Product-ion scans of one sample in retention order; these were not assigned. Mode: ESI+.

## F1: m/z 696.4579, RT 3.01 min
BEGIN PEAKS
133.084;35.0
140.080;11.1
177.113;48.4
221.138;13.8
233.142;11.1
263.145;13.5
310.195;11.1
353.216;14.2
365.137;13.2
371.225;13.2
397.242;13.5
401.172;11.1
529.323;15.6
636.393;10.4
679.411;100.0
680.411;34.6
681.417;14.9
686.301;11.8
END PEAKS

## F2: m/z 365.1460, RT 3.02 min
BEGIN PEAKS
104.036;32.6
144.087;25.8
147.117;25.8
151.044;32.6
157.123;32.6
168.136;29.2
172.077;25.8
189.111;28.1
212.042;25.8
220.147;25.8
230.246;29.2
269.061;29.2
328.096;43.8
343.175;27.0
362.191;83.2
362.691;80.9
363.148;36.0
363.185;100.0
END PEAKS

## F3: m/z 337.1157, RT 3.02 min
BEGIN PEAKS
102.065;40.8
115.053;38.2
124.081;32.9
133.085;100.0
134.090;30.3
137.058;28.9
142.092;30.3
168.105;31.6
177.109;53.9
217.093;34.2
236.132;36.8
243.128;31.6
248.098;31.6
251.110;30.3
305.206;28.9
317.163;34.2
321.171;30.3
335.180;80.3
END PEAKS

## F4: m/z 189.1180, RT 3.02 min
BEGIN PEAKS
91.054;8.2
97.103;14.3
102.042;9.2
107.085;29.6
121.048;10.2
125.096;100.0
126.104;11.2
127.113;7.8
135.075;8.2
139.983;7.8
143.107;16.0
144.111;7.8
147.081;8.5
153.091;12.2
167.042;8.5
167.971;15.0
169.125;8.5
171.101;47.3
END PEAKS

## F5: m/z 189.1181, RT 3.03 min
BEGIN PEAKS
97.103;13.8
98.101;4.5
105.008;6.0
105.079;4.9
107.085;27.7
125.095;100.0
126.102;10.5
127.095;4.7
133.038;4.7
135.084;10.1
139.981;5.4
141.053;5.2
143.107;7.1
149.019;4.7
153.090;5.4
161.131;4.9
167.971;4.7
171.102;21.1
END PEAKS

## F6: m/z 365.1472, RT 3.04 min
BEGIN PEAKS
99.050;43.1
105.038;51.7
107.016;41.4
117.075;37.9
133.084;50.0
163.075;37.9
177.084;39.7
189.125;44.8
209.171;43.1
221.136;41.4
224.100;44.8
233.093;39.7
239.152;41.4
245.060;37.9
290.131;46.6
291.201;39.7
362.691;43.1
363.202;100.0
END PEAKS

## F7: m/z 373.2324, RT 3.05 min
BEGIN PEAKS
107.085;7.8
109.101;20.5
123.083;9.7
133.087;8.9
135.116;25.8
137.095;6.3
144.077;6.3
151.112;9.0
151.149;4.9
160.130;5.0
175.145;15.9
177.110;8.0
187.108;6.9
191.144;7.4
193.159;21.1
211.168;100.0
212.172;16.5
373.231;7.4
END PEAKS

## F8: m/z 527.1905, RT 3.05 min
BEGIN PEAKS
110.036;8.1
125.060;7.4
140.047;5.3
153.056;25.6
154.059;6.1
170.054;7.7
171.065;7.7
181.050;100.0
182.053;16.5
185.082;21.5
199.060;15.6
283.073;5.7
325.093;8.6
326.090;6.2
343.103;21.1
365.138;7.0
375.100;5.5
525.308;5.5
END PEAKS

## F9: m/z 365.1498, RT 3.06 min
BEGIN PEAKS
94.041;70.0
103.055;70.0
106.037;83.3
121.041;93.3
127.077;70.0
128.958;70.0
135.085;73.3
146.092;73.3
237.084;83.3
291.199;83.3
305.133;73.3
317.211;83.3
326.130;73.3
340.191;90.0
349.120;73.3
355.138;76.6
362.652;96.6
363.180;100.0
END PEAKS

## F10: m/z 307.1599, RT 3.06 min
BEGIN PEAKS
111.083;50.0
118.076;56.8
135.126;52.3
136.075;47.7
146.058;50.0
164.100;47.7
181.054;54.6
207.146;50.0
210.967;47.7
218.081;52.3
227.101;47.7
249.136;52.3
249.189;54.6
266.085;47.7
272.873;52.3
291.043;56.8
291.136;100.0
305.152;59.1
END PEAKS

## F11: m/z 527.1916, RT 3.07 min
BEGIN PEAKS
153.055;6.5
181.049;100.0
182.054;11.4
185.080;19.4
199.059;12.0
325.089;4.5
343.102;15.1
END PEAKS

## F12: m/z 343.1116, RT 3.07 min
BEGIN PEAKS
105.033;49.6
106.038;10.0
107.037;7.0
110.032;6.7
111.081;8.6
117.067;7.3
137.058;7.6
137.093;6.5
154.943;6.5
155.069;8.6
163.075;100.0
164.077;9.4
181.051;25.3
184.052;6.5
267.156;6.5
325.095;10.2
341.152;11.1
343.108;9.2
END PEAKS

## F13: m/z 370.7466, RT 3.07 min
BEGIN PEAKS
109.099;22.3
133.085;27.3
155.099;19.5
166.088;10.3
177.113;12.4
188.101;19.5
199.124;28.4
210.117;35.8
211.167;20.6
221.136;25.9
243.152;16.3
265.165;21.3
342.196;11.3
353.226;11.7
362.222;100.0
362.722;25.2
363.224;15.6
369.204;16.0
END PEAKS

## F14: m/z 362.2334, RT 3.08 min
BEGIN PEAKS
105.034;30.9
106.035;9.5
133.087;38.2
155.098;19.2
163.074;100.0
164.079;10.0
168.115;7.0
177.111;53.9
181.153;6.7
221.068;6.7
221.138;37.2
243.151;13.7
265.163;14.2
278.044;7.2
326.232;19.2
327.211;9.7
344.237;11.7
345.227;7.0
END PEAKS

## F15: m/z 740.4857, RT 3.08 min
BEGIN PEAKS
123.090;22.0
133.086;28.0
177.110;52.5
189.095;23.7
216.159;21.2
231.091;22.9
289.160;23.7
309.200;28.0
319.194;22.0
337.102;28.0
395.221;21.2
409.249;26.3
441.260;25.4
455.206;21.2
485.295;24.6
542.534;21.2
723.439;100.0
724.441;51.7
END PEAKS

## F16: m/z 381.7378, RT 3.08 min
BEGIN PEAKS
133.086;19.6
166.091;9.4
177.112;14.3
225.110;13.2
232.131;19.0
254.142;16.5
277.102;13.8
351.720;8.8
353.211;9.6
362.218;41.3
363.222;12.1
370.737;36.9
371.235;15.4
373.213;100.0
373.715;19.3
374.215;22.0
379.202;8.8
379.251;11.3
END PEAKS

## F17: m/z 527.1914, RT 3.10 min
BEGIN PEAKS
125.060;7.9
153.054;18.6
171.067;6.0
181.050;100.0
182.054;19.8
182.088;6.0
185.081;40.7
199.058;15.1
204.937;6.0
231.065;7.0
283.153;7.2
325.092;12.1
326.108;6.7
330.037;6.3
343.102;22.6
365.137;19.5
497.274;7.2
524.541;6.5
END PEAKS

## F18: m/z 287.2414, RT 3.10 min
BEGIN PEAKS
121.100;7.6
123.077;9.2
127.073;9.2
168.051;8.0
168.149;10.3
173.075;7.6
177.002;8.4
181.053;8.0
184.168;100.0
184.230;7.6
185.174;12.2
245.098;13.7
245.191;8.0
252.208;8.8
255.077;8.8
270.157;9.9
273.105;8.4
285.273;14.5
END PEAKS

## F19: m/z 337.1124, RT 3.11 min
BEGIN PEAKS
109.062;24.1
111.083;24.1
115.053;21.3
138.042;23.1
164.888;23.1
209.118;21.3
215.020;21.3
217.113;26.9
223.142;21.3
230.069;37.0
231.070;22.2
256.263;22.2
288.082;21.3
295.047;23.1
299.085;40.7
313.061;21.3
335.182;100.0
335.224;32.4
END PEAKS

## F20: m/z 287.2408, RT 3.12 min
BEGIN PEAKS
124.098;7.9
128.110;8.2
149.074;8.6
155.104;8.2
167.039;9.7
170.078;9.4
184.076;9.0
184.170;100.0
185.171;9.4
205.034;8.6
209.120;9.0
217.089;8.6
221.100;9.7
244.242;10.5
251.126;9.4
253.140;8.2
267.055;9.4
285.277;10.1
END PEAKS

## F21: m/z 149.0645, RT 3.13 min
BEGIN PEAKS
105.034;100.0
106.036;16.1
107.037;4.2
END PEAKS

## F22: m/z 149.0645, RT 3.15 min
BEGIN PEAKS
100.901;4.2
105.033;100.0
106.037;18.8
107.045;4.7
115.051;4.4
131.087;4.0
END PEAKS

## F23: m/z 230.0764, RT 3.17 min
BEGIN PEAKS
105.033;36.2
106.038;9.8
149.059;100.0
150.061;12.8
160.985;5.7
171.098;4.2
179.001;7.4
197.011;6.6
211.097;69.3
212.099;12.4
END PEAKS

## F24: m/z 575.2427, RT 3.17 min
BEGIN PEAKS
149.060;6.7
178.997;4.7
195.127;4.2
215.023;8.3
233.079;5.9
234.096;4.2
249.130;4.7
311.188;4.7
363.050;5.4
365.136;100.0
365.220;4.6
366.140;34.4
367.136;9.0
381.046;17.4
555.620;4.1
573.324;4.6
END PEAKS

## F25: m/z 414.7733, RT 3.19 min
BEGIN PEAKS
133.085;49.5
167.071;11.8
177.113;29.8
181.048;11.8
205.130;13.1
221.139;30.2
233.078;100.0
234.080;16.1
256.165;12.1
265.167;23.6
284.160;12.8
362.730;12.1
395.221;19.3
406.246;69.5
406.751;13.8
407.257;13.4
413.114;14.8
413.250;12.8
END PEAKS

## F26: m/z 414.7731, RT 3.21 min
BEGIN PEAKS
95.050;6.7
121.102;8.1
133.084;8.3
144.113;7.8
151.111;7.0
166.089;7.3
177.112;9.4
205.135;8.1
233.078;100.0
234.084;12.1
243.151;12.4
265.162;7.3
312.143;7.0
332.157;8.1
367.118;7.3
406.246;20.7
406.759;10.5
410.847;8.1
END PEAKS

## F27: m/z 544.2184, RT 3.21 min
BEGIN PEAKS
133.090;6.7
171.064;11.9
181.048;55.7
182.054;8.7
185.078;13.9
199.058;23.4
227.104;7.0
233.083;8.2
272.155;10.7
333.134;9.0
333.161;9.0
335.181;9.0
337.104;100.0
343.106;21.4
344.103;10.7
441.156;7.0
498.482;9.0
503.277;7.0
END PEAKS

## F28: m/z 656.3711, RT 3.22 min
BEGIN PEAKS
159.108;22.3
181.054;30.0
199.061;32.3
233.080;51.6
283.153;21.5
298.142;23.1
299.062;20.0
325.090;26.9
343.106;100.0
365.149;22.3
491.602;23.9
551.672;20.8
552.672;23.1
554.707;21.5
644.861;28.5
653.246;22.3
653.872;37.7
654.188;20.8
END PEAKS

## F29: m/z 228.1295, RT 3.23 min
BEGIN PEAKS
105.033;44.1
106.037;13.9
109.068;5.5
109.102;6.8
111.044;5.5
123.082;8.3
134.035;6.5
139.011;5.8
149.060;100.0
150.061;20.7
153.126;6.8
162.821;6.3
164.113;5.5
174.105;6.3
176.117;5.8
208.060;6.3
209.082;6.3
221.021;6.0
END PEAKS

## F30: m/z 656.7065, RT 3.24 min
BEGIN PEAKS
129.101;69.0
189.086;74.2
199.072;65.5
217.084;100.0
229.083;50.0
253.093;56.9
313.124;58.6
337.111;50.0
338.113;67.2
343.100;86.2
352.164;48.3
352.191;50.0
365.140;84.5
455.868;56.9
490.745;77.6
521.641;53.4
565.506;51.7
653.359;55.2
END PEAKS

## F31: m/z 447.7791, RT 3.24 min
BEGIN PEAKS
102.064;11.2
133.086;25.8
177.110;18.5
196.090;12.3
221.138;22.3
233.079;36.5
243.150;15.0
262.130;10.8
357.157;10.8
428.255;26.2
436.774;58.1
437.275;25.8
438.775;10.8
439.252;100.0
439.753;56.5
440.261;13.5
445.288;15.0
445.783;21.2
END PEAKS

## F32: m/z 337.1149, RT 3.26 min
BEGIN PEAKS
137.023;24.8
158.955;19.2
171.096;17.6
178.174;20.8
195.074;21.6
203.046;19.2
217.172;18.4
222.140;20.0
235.098;20.0
251.000;17.6
265.158;27.2
283.086;22.4
284.778;20.8
300.151;25.6
305.116;25.6
307.189;24.8
317.162;17.6
335.182;100.0
END PEAKS

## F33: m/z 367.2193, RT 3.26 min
BEGIN PEAKS
105.034;4.7
251.122;14.6
278.121;5.4
291.155;6.0
293.135;4.4
309.171;7.5
327.039;4.4
349.200;6.7
365.134;100.0
365.188;10.2
END PEAKS

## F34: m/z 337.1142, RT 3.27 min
BEGIN PEAKS
155.099;16.4
164.985;13.9
167.075;13.9
181.046;13.9
202.109;13.9
213.208;15.2
221.074;13.9
224.016;13.9
225.113;13.9
228.067;14.5
258.812;17.6
288.069;15.8
290.084;21.8
293.061;14.5
295.045;20.6
335.141;27.9
335.181;100.0
335.221;23.6
END PEAKS

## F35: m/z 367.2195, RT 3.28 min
BEGIN PEAKS
251.125;22.1
309.165;8.0
349.200;6.0
365.135;100.0
365.192;7.3
END PEAKS

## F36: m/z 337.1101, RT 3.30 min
BEGIN PEAKS
181.046;16.2
205.120;10.9
209.088;11.3
210.066;10.5
215.038;12.2
232.075;10.1
245.082;9.7
266.991;9.7
267.059;9.7
279.127;17.4
289.122;10.5
301.166;10.9
310.022;10.9
313.149;10.1
321.203;10.5
328.197;10.9
335.148;13.8
335.183;100.0
END PEAKS

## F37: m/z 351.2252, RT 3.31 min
BEGIN PEAKS
107.080;60.5
109.031;60.5
109.060;63.1
115.039;60.5
128.987;60.5
167.073;60.5
210.073;63.1
226.125;71.1
235.093;100.0
263.168;63.1
289.096;68.4
291.155;60.5
293.141;81.6
294.134;63.1
307.067;63.1
307.145;97.4
349.160;63.1
349.195;86.8
END PEAKS

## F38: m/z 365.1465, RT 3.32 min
BEGIN PEAKS
105.032;60.9
147.115;54.4
173.052;52.2
181.003;56.5
234.134;80.5
237.105;58.7
243.099;100.0
249.110;71.7
249.151;52.2
251.128;67.4
261.149;60.9
279.053;54.4
309.168;54.4
321.129;52.2
327.185;58.7
337.764;54.4
350.240;54.4
363.178;76.1
END PEAKS

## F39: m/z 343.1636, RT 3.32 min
BEGIN PEAKS
105.035;27.7
106.035;11.2
121.104;6.3
139.119;5.8
158.097;5.8
160.055;6.1
163.076;100.0
164.077;9.0
165.051;5.8
207.097;5.8
229.069;5.8
262.017;6.6
271.172;5.6
273.192;5.6
293.173;9.9
311.124;9.5
311.220;16.7
341.267;6.6
END PEAKS

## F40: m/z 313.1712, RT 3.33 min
BEGIN PEAKS
105.034;30.9
105.079;6.7
125.097;6.7
149.059;100.0
150.064;10.0
179.085;9.7
179.109;8.1
184.038;7.0
185.798;7.8
211.075;17.6
223.095;7.0
225.092;9.2
227.078;7.5
241.086;11.4
259.174;8.4
277.183;9.7
279.136;53.2
297.140;7.0
END PEAKS

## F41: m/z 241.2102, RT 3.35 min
BEGIN PEAKS
109.099;43.9
129.055;73.7
141.126;43.9
143.114;43.9
163.071;43.9
178.065;45.6
183.104;50.9
201.116;50.9
202.084;56.1
207.139;82.5
209.150;79.0
211.108;45.6
211.146;45.6
222.150;61.4
223.137;100.0
233.109;49.1
238.101;50.9
239.128;77.2
END PEAKS

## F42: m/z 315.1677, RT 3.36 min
BEGIN PEAKS
105.033;28.8
107.049;9.4
109.066;18.2
131.050;7.4
145.101;10.5
149.059;100.0
150.064;15.4
178.071;7.7
199.074;12.5
199.099;10.0
201.116;8.3
238.104;11.7
239.167;7.7
279.138;47.6
280.139;17.1
281.073;9.4
295.052;9.4
313.164;22.8
END PEAKS

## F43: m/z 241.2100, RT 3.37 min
BEGIN PEAKS
105.032;37.3
123.117;100.0
149.099;62.7
163.078;65.7
165.093;38.8
177.084;40.3
178.073;37.3
189.062;41.8
196.070;55.2
201.094;41.8
205.120;68.7
205.199;46.3
207.138;58.2
209.155;82.1
220.089;56.7
223.134;53.8
237.072;41.8
239.124;68.7
END PEAKS

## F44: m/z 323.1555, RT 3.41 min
BEGIN PEAKS
105.036;69.7
129.073;81.8
137.095;69.7
140.113;75.8
167.065;75.8
172.104;69.7
202.078;72.7
208.080;72.7
238.071;72.7
241.073;78.8
249.264;72.7
253.090;81.8
265.104;93.9
266.114;81.8
271.086;78.8
305.126;72.7
306.047;75.8
321.160;100.0
END PEAKS

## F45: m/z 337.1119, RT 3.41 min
BEGIN PEAKS
103.051;20.6
124.118;22.4
131.073;21.5
149.055;23.4
159.001;27.1
165.092;23.4
179.072;19.6
205.117;20.6
206.057;21.5
246.142;20.6
253.112;21.5
253.191;25.2
276.207;21.5
293.020;20.6
295.076;20.6
299.117;20.6
319.187;25.2
335.181;100.0
END PEAKS

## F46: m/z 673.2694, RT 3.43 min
BEGIN PEAKS
151.041;17.7
153.051;14.0
163.075;15.1
171.072;12.1
181.048;100.0
182.052;14.3
199.060;21.5
251.151;13.6
263.145;10.6
313.091;39.2
314.095;18.1
327.160;11.7
331.151;24.1
343.097;29.1
354.157;12.8
391.172;12.5
552.177;11.3
636.331;10.6
END PEAKS

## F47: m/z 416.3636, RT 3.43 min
BEGIN PEAKS
126.127;79.3
131.084;82.7
135.078;75.8
149.082;72.4
193.061;79.3
217.142;72.4
235.096;79.3
241.102;72.4
266.211;82.7
271.162;82.7
323.135;72.4
338.108;75.8
357.112;86.2
378.272;72.4
379.246;72.4
383.216;72.4
400.311;100.0
414.261;75.8
END PEAKS

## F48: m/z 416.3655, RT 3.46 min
BEGIN PEAKS
98.101;57.5
136.075;60.0
143.103;55.0
151.038;60.0
205.162;60.0
217.087;55.0
219.106;57.5
233.078;92.5
233.119;60.0
239.167;60.0
249.142;60.0
260.186;97.5
272.119;62.5
273.038;67.5
290.074;62.5
300.208;92.5
337.056;60.0
379.246;100.0
END PEAKS

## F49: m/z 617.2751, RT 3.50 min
BEGIN PEAKS
106.047;80.4
240.131;100.0
253.093;76.5
291.043;56.9
335.095;72.5
337.103;72.5
347.154;58.8
365.136;60.8
367.214;62.7
407.160;86.3
458.220;58.8
467.298;58.8
514.296;70.6
537.917;64.7
551.695;60.8
557.304;62.7
600.523;66.7
614.353;78.4
END PEAKS

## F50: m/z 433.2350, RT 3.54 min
BEGIN PEAKS
107.050;50.0
131.049;45.1
133.064;15.1
145.064;13.3
173.096;14.4
187.113;24.6
190.071;12.1
214.129;14.0
233.079;14.8
245.134;13.3
305.154;12.5
307.170;100.0
308.171;33.3
331.169;15.5
349.180;45.1
361.178;24.6
362.186;11.7
380.196;12.9
END PEAKS

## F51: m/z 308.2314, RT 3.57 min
BEGIN PEAKS
106.070;50.0
123.079;41.1
136.075;100.0
150.090;46.4
157.108;48.2
163.076;69.7
175.142;44.6
192.092;48.2
192.137;42.9
197.079;44.6
203.089;46.4
238.072;60.7
246.148;50.0
247.075;85.7
273.179;42.9
275.197;66.1
292.197;64.3
302.212;42.9
END PEAKS

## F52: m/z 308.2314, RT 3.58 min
BEGIN PEAKS
105.073;35.5
122.057;80.7
123.072;71.0
136.076;66.2
137.082;45.2
149.140;35.5
151.079;40.3
179.000;37.1
179.133;50.0
182.059;38.7
192.139;100.0
197.087;37.1
209.151;37.1
226.053;40.3
247.076;42.0
277.113;42.0
281.163;38.7
291.885;37.1
END PEAKS

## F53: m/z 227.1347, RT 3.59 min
BEGIN PEAKS
105.035;46.5
121.101;18.7
123.081;15.0
135.116;25.7
145.102;21.9
145.927;15.5
149.061;52.4
163.110;100.0
164.116;20.3
167.114;14.4
180.055;14.4
181.119;50.3
182.121;15.0
207.035;15.5
207.142;24.1
208.140;19.3
209.117;70.1
210.126;23.0
END PEAKS

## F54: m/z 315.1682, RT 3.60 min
BEGIN PEAKS
105.034;45.4
105.070;10.6
107.049;81.7
108.053;8.8
127.109;8.5
133.033;9.2
133.064;59.5
149.061;100.0
150.063;14.1
166.141;9.5
191.106;12.0
209.123;10.6
235.116;9.2
240.100;8.5
259.174;10.9
267.104;9.9
294.172;9.5
313.172;13.7
END PEAKS

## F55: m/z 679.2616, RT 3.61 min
BEGIN PEAKS
147.108;8.6
177.119;9.9
181.113;8.2
217.119;13.5
226.113;8.9
227.128;12.8
282.131;8.2
283.080;9.2
337.106;72.0
337.206;9.5
365.138;100.0
366.139;23.0
428.779;9.2
442.042;8.6
457.466;9.2
526.100;8.9
526.716;8.6
606.576;9.2
END PEAKS

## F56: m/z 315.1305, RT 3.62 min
BEGIN PEAKS
97.065;7.3
105.033;21.7
124.050;10.3
134.107;7.3
149.060;100.0
150.061;14.3
162.056;8.3
169.135;11.3
186.118;8.0
187.102;9.0
209.134;8.0
217.134;7.7
232.105;7.7
277.121;14.7
278.135;12.0
293.157;8.0
297.166;7.3
313.162;15.3
END PEAKS

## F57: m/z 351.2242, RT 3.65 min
BEGIN PEAKS
139.049;18.6
141.046;17.8
149.094;25.6
149.128;19.4
153.058;17.1
160.992;17.1
175.145;17.8
183.101;19.4
185.092;17.8
195.099;23.3
199.068;20.9
209.123;17.1
251.136;17.1
266.117;18.6
299.200;27.1
307.670;20.9
349.163;45.7
349.199;100.0
END PEAKS

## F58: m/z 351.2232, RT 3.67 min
BEGIN PEAKS
121.098;21.0
153.050;21.0
167.109;22.0
181.091;23.0
187.096;26.0
195.102;27.0
202.081;25.0
211.137;22.0
247.091;23.0
257.116;23.0
263.129;22.0
279.133;24.0
291.168;27.0
299.165;34.0
314.198;22.0
331.144;23.0
349.163;27.0
349.199;100.0
END PEAKS

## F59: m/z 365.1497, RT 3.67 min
BEGIN PEAKS
99.044;16.2
125.104;16.9
142.075;18.3
155.111;19.0
164.077;23.2
167.101;16.9
193.119;21.1
195.098;100.0
207.060;16.9
208.075;19.0
215.117;16.9
267.158;23.2
275.069;17.6
277.126;16.9
345.230;26.1
356.143;16.9
363.180;53.5
363.214;21.8
END PEAKS

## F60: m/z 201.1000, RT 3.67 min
BEGIN PEAKS
91.055;30.1
108.092;7.4
124.012;7.1
136.085;6.1
137.102;9.7
153.954;6.1
155.018;100.0
156.019;14.6
157.020;6.1
158.001;6.5
180.089;6.1
181.117;8.1
181.161;11.7
184.076;9.1
192.095;10.0
197.009;6.1
199.130;12.0
END PEAKS

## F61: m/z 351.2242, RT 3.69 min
BEGIN PEAKS
115.053;25.0
129.055;23.0
151.090;22.0
165.087;24.0
217.040;25.0
222.063;27.0
226.116;24.0
229.075;26.0
245.076;23.0
250.144;29.0
256.075;27.0
263.093;46.0
269.198;26.0
291.151;23.0
336.104;25.0
338.079;23.0
349.164;56.0
349.199;100.0
END PEAKS

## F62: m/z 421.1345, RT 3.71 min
BEGIN PEAKS
165.072;4.7
186.993;4.4
221.077;4.3
222.056;100.0
222.119;4.3
223.058;18.5
224.055;15.2
240.066;11.9
328.086;11.9
419.204;5.4
419.242;9.2
END PEAKS

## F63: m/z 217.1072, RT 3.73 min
BEGIN PEAKS
91.055;16.8
92.058;10.2
125.095;4.3
151.111;4.7
155.016;85.1
156.018;13.9
156.044;5.3
156.091;4.3
157.021;4.5
159.076;4.1
163.151;4.9
173.059;4.9
181.097;4.5
181.126;4.7
197.015;5.3
200.074;100.0
201.077;18.2
202.067;5.3
END PEAKS

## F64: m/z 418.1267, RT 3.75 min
BEGIN PEAKS
159.083;7.5
167.070;9.9
191.069;13.7
193.094;7.8
200.073;51.6
202.066;12.4
222.055;100.0
235.093;11.5
240.068;13.7
243.122;7.8
276.168;12.4
303.157;7.5
318.115;10.6
385.124;8.1
397.192;7.8
408.662;8.4
415.258;8.1
416.173;14.0
END PEAKS

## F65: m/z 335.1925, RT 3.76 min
BEGIN PEAKS
103.057;49.0
105.032;46.9
106.039;83.7
107.039;53.1
120.084;100.0
127.075;44.9
138.098;49.0
149.062;69.4
149.092;46.9
150.066;89.8
151.096;51.0
159.041;46.9
191.110;46.9
214.138;53.1
217.125;46.9
302.192;49.0
318.002;51.0
333.217;51.0
END PEAKS

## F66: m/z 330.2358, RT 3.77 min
BEGIN PEAKS
105.032;36.4
106.042;6.9
138.028;6.1
147.112;6.1
149.059;100.0
150.066;6.3
157.076;6.9
159.031;5.8
177.124;6.3
184.033;5.8
204.138;6.9
209.119;19.8
227.134;5.8
259.174;6.1
278.144;7.4
278.175;6.1
295.188;51.7
296.190;13.5
END PEAKS

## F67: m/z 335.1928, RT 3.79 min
BEGIN PEAKS
115.126;46.8
121.063;48.9
128.117;53.2
149.062;46.8
150.065;100.0
158.112;46.8
167.073;46.8
171.098;48.9
200.074;46.8
209.008;51.1
232.047;48.9
255.077;68.1
255.169;46.8
257.075;51.1
291.104;48.9
319.151;46.8
333.100;46.8
333.205;61.7
END PEAKS

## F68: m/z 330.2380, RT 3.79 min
BEGIN PEAKS
97.068;12.0
105.035;27.4
127.111;9.5
145.106;9.5
147.120;10.0
149.060;100.0
150.063;15.8
155.106;9.5
198.155;11.2
209.119;22.4
215.102;10.8
217.072;10.0
259.164;17.4
277.178;12.5
293.170;11.6
295.190;79.7
296.198;16.6
320.157;10.4
END PEAKS

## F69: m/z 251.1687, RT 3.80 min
BEGIN PEAKS
99.048;59.5
105.030;52.4
129.100;47.6
134.106;52.4
144.058;57.2
145.108;52.4
168.079;61.9
219.015;45.2
227.041;73.8
230.004;45.2
230.056;47.6
230.113;81.0
233.054;59.5
234.181;61.9
240.124;57.2
247.100;45.2
249.104;97.6
249.143;100.0
END PEAKS

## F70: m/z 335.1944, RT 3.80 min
BEGIN PEAKS
106.035;61.3
111.083;52.3
125.095;54.5
150.063;70.4
163.116;61.3
193.107;56.8
211.097;52.3
243.159;52.3
261.188;65.9
281.083;52.3
288.082;54.5
292.000;54.5
295.073;52.3
297.060;75.0
300.159;59.1
313.121;61.3
333.163;93.2
333.203;100.0
END PEAKS

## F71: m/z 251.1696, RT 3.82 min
BEGIN PEAKS
105.010;30.7
105.038;32.0
109.064;28.0
116.998;34.7
126.046;38.7
129.066;29.3
144.044;36.0
147.120;30.7
164.113;41.3
177.161;32.0
188.117;29.3
210.075;30.7
220.091;36.0
221.068;40.0
225.143;30.7
233.099;33.3
233.152;38.7
249.147;100.0
END PEAKS

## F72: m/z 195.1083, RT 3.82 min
BEGIN PEAKS
93.070;6.6
105.033;100.0
106.039;6.1
108.090;6.1
119.085;6.6
121.102;6.4
123.043;35.4
123.117;6.9
133.109;6.1
135.115;8.0
153.130;7.7
175.147;10.2
178.094;8.6
184.098;7.2
186.094;6.4
188.126;6.9
193.105;8.8
193.133;7.2
END PEAKS

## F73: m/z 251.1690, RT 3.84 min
BEGIN PEAKS
91.054;18.6
105.030;17.9
125.091;14.3
127.050;19.3
127.073;14.3
141.092;16.4
167.142;17.2
171.007;16.4
175.150;17.9
186.075;15.7
188.156;15.0
213.173;15.7
222.086;17.2
230.128;21.4
231.128;15.7
232.081;27.2
233.153;30.0
249.145;100.0
END PEAKS

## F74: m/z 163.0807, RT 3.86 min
BEGIN PEAKS
87.095;4.3
105.033;100.0
106.038;10.5
120.080;10.0
130.064;5.9
137.060;6.4
137.091;4.5
140.980;4.5
148.057;5.2
END PEAKS

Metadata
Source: Homo sapiens
MS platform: maXis
Material: skin swab
Data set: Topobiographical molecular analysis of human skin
